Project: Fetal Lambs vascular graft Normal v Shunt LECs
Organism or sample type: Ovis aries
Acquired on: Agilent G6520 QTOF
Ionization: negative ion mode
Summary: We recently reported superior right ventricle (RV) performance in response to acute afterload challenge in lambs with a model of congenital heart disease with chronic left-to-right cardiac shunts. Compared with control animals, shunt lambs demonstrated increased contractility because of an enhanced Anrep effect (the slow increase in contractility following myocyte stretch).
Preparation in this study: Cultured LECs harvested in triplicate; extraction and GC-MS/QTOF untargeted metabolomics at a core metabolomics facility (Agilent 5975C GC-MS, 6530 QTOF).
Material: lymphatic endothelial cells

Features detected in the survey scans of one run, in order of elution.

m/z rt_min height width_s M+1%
352.850 1.25 1.1e3 12 -
414.828 1.25 9.1e2 16 -
295.228 1.27 1.1e3 27 -
544.966 1.27 1.0e3 59 -
498.876 1.27 8.5e2 19 -
292.892 1.28 8.7e2 18 -
303.989 1.28 8.2e2 47 -
361.008 1.30 1.2e3 12 -
458.911 1.30 8.6e2 7 -
727.993 1.30 8.0e2 37 -
203.019 1.32 1.4e3 13 -
285.098 1.32 1.4e3 33 -
297.244 1.32 9.9e2 45 -
161.003 1.32 8.3e2 12 -
196.877 1.33 1.3e3 33 -
365.016 1.33 1.1e3 38 -
388.820 1.33 9.6e2 15 -
432.900 1.33 9.4e2 29 -
402.975 1.35 1.0e3 44 -
160.914 1.35 8.1e2 13 -
218.922 1.40 1.4e3 8 -
361.010 1.40 1.3e3 23 -
186.965 1.42 1.2e3 28 -
498.876 1.42 8.7e2 10 -
412.850 1.43 1.5e3 13 -
1036.070 1.43 8.6e2 47 -
249.974 1.45 1.2e3 41 -
158.919 1.45 9.4e2 31 -
262.930 1.45 9.0e2 22 -
194.889 1.47 1.6e3 6 -
442.938 1.47 8.2e2 13 -
984.993 1.48 1.2e3 33 -
220.925 1.48 1.1e3 25 -
269.247 1.48 9.5e2 35 -
468.884 1.48 9.2e2 11 -
424.841 1.48 8.0e2 16 -
293.189 1.50 9.9e2 12 -
181.004 1.50 9.7e2 22 -
546.959 1.50 9.0e2 21 -
258.915 1.52 9.4e2 6 -
404.980 1.52 9.0e2 9 -
727.995 1.53 9.0e2 23 -
160.917 1.53 8.8e2 24 -
209.003 1.53 8.7e2 17 -
232.927 1.55 1.6e3 6 -
194.934 1.55 1.3e3 30 -
1008.029 1.55 1.0e3 50 -
420.876 1.55 8.6e2 17 -
208.006 1.55 8.3e2 10 -
256.897 1.57 1.2e3 28 -
406.867 1.57 1.1e3 38 -
363.008 1.57 8.9e2 19 -
1006.025 1.58 8.2e2 37 -
339.199 1.60 1.0e3 21 -
249.156 1.60 9.1e2 15 -
444.931 1.60 9.1e2 11 -
202.029 1.62 1.3e3 36 -
468.897 1.62 1.1e3 8 44
319.230 1.63 1.5e3 59 -
181.000 1.63 1.0e3 20 -
241.972 1.63 9.8e2 20 -
262.930 1.63 8.7e2 5 -
438.853 1.65 1.5e3 9 -
235.181 1.65 1.4e3 33 -
436.862 1.65 1.1e3 12 -
323.007 1.65 1.1e3 11 -
230.980 1.65 9.9e2 7 -
222.026 1.65 9.2e2 32 -
585.338 1.65 9.1e2 9 -
440.851 1.65 8.8e2 11 -
303.993 1.65 8.7e2 11 -
285.100 1.67 1.2e3 21 -
412.846 1.67 1.1e3 8 -
293.190 1.67 8.5e2 14 -
196.878 1.68 1.1e3 5 -
161.006 1.68 9.1e2 18 -
352.851 1.68 8.9e2 7 -
321.211 1.68 8.4e2 15 -
417.317 1.70 1.6e3 8 -
208.071 1.70 1.5e3 98 -
969.004 1.70 1.5e3 81 -
249.976 1.70 1.3e3 17 -
958.969 1.72 1.6e3 4 -
484.940 1.72 9.8e2 19 -
137.040 1.72 9.5e2 8 -
1161.965 1.72 9.3e2 30 -
482.943 1.72 9.2e2 25 -
201.113 1.73 1.5e3 11 -
293.184 1.73 1.1e3 9 -
223.133 1.73 1.1e3 5 -
295.226 1.73 1.1e3 20 -
342.961 1.73 1.0e3 22 -
230.986 1.73 8.4e2 12 -
424.836 1.77 9.3e2 17 -
253.021 1.78 1.1e3 12 -
138.942 1.80 8.1e2 7 -
136.872 1.82 1.4e3 28 -
177.041 1.82 1.3e3 38 -
285.046 1.82 9.8e2 8 -
292.889 1.82 8.3e2 26 -
766.010 1.83 8.9e2 25 -
156.946 1.83 8.4e2 13 -
61.988 1.87 1.1e3 16 -
162.983 1.87 9.8e2 12 -
400.797 1.87 9.6e2 11 -
174.961 1.87 9.4e2 6 -
144.903 1.87 8.1e2 21 -
412.820 1.88 1.0e3 8 -
173.959 1.88 1.0e3 19 -
607.381 1.88 9.8e2 19 -
410.821 1.90 1.2e3 7 -
180.860 1.90 1.0e3 16 -
402.789 1.90 8.5e2 11 -
262.932 1.90 8.3e2 13 -
178.863 1.92 8.3e2 28 -
134.875 1.93 1.1e3 20 -
416.266 1.93 1.1e3 19 -
1015.999 1.93 1.0e3 10 -
138.870 1.95 1.0e3 25 -
598.515 1.97 1.4e3 8 -
581.368 1.98 1.4e3 16 40
407.278 1.98 9.2e2 15 -
447.279 1.98 9.0e2 7 -
434.296 2.00 1.1e3 20 -
581.523 2.02 1.5e3 7 51
392.842 2.02 1.3e3 14 -
389.291 2.03 1.7e3 7 -
412.345 2.03 1.2e3 6 -
1175.778 2.05 1.5e3 14 78
202.991 2.05 1.2e3 19 -
386.341 2.05 9.2e2 13 -
1040.037 2.07 1.4e3 57 -
780.028 2.07 1.0e3 89 -
225.144 2.07 9.6e2 17 -
917.605 2.07 8.8e2 16 -
394.843 2.08 1.5e3 14 -
219.175 2.08 1.5e3 23 -
394.368 2.10 1.6e3 14 -
166.061 2.10 1.6e3 10 -
339.338 2.10 1.2e3 14 -
397.349 2.10 9.8e2 16 -
305.213 2.12 1.3e3 9 -
90.986 2.13 1.5e3 18 -
468.885 2.13 1.2e3 14 -
350.308 2.13 1.0e3 15 -
493.260 2.13 8.7e2 9 -
297.247 2.13 8.6e2 9 -
427.357 2.13 8.5e2 13 -
263.993 2.13 8.4e2 12 -
384.821 2.15 1.2e3 16 -
382.230 2.15 1.0e3 18 -
395.235 2.15 9.0e2 12 -
514.966 2.15 8.4e2 21 -
348.324 2.17 1.1e3 15 33
445.196 2.18 1.2e3 15 -
195.140 2.18 1.1e3 5 -
158.126 2.20 1.2e3 26 -
168.963 2.20 1.1e3 19 -
998.019 2.20 1.1e3 19 -
222.027 2.20 1.1e3 19 -
206.162 2.20 1.0e3 19 -
207.137 2.20 9.3e2 28 -
177.040 2.20 8.0e2 7 -
138.022 2.22 1.4e3 41 -
166.060 2.22 1.2e3 11 -
375.136 2.22 9.4e2 14 -
299.017 2.23 1.4e3 16 -
247.047 2.23 1.3e3 11 -
250.146 2.23 1.1e3 17 -
486.938 2.23 8.7e2 7 -
432.901 2.25 1.1e3 8 -
441.248 2.25 9.3e2 10 -
358.858 2.25 8.2e2 9 -
412.855 2.27 1.6e3 23 -
164.999 2.27 9.1e2 10 -
249.147 2.27 8.9e2 5 -
484.941 2.28 1.0e3 24 -
414.844 2.28 9.4e2 21 -
124.013 2.28 8.7e2 19 -
486.948 2.30 9.8e2 11 -
155.070 2.30 8.3e2 23 -
482.936 2.32 9.8e2 13 -
466.887 2.32 8.4e2 21 -
351.223 2.32 8.4e2 10 -
295.226 2.33 1.3e3 17 -
185.153 2.33 1.0e3 42 -
998.017 2.35 9.4e2 30 -
472.897 2.37 1.2e3 8 76
204.910 2.38 1.0e3 18 -
157.039 2.38 9.6e2 9 -
181.010 2.38 9.3e2 18 -
440.855 2.38 9.2e2 17 -
294.903 2.38 9.2e2 7 -
434.897 2.40 1.6e3 30 -
184.961 2.40 1.6e3 37 -
420.882 2.40 1.2e3 16 -
209.069 2.40 1.1e3 23 -
196.978 2.40 8.3e2 12 -
478.915 2.40 8.2e2 10 -
143.022 2.42 1.5e3 31 -
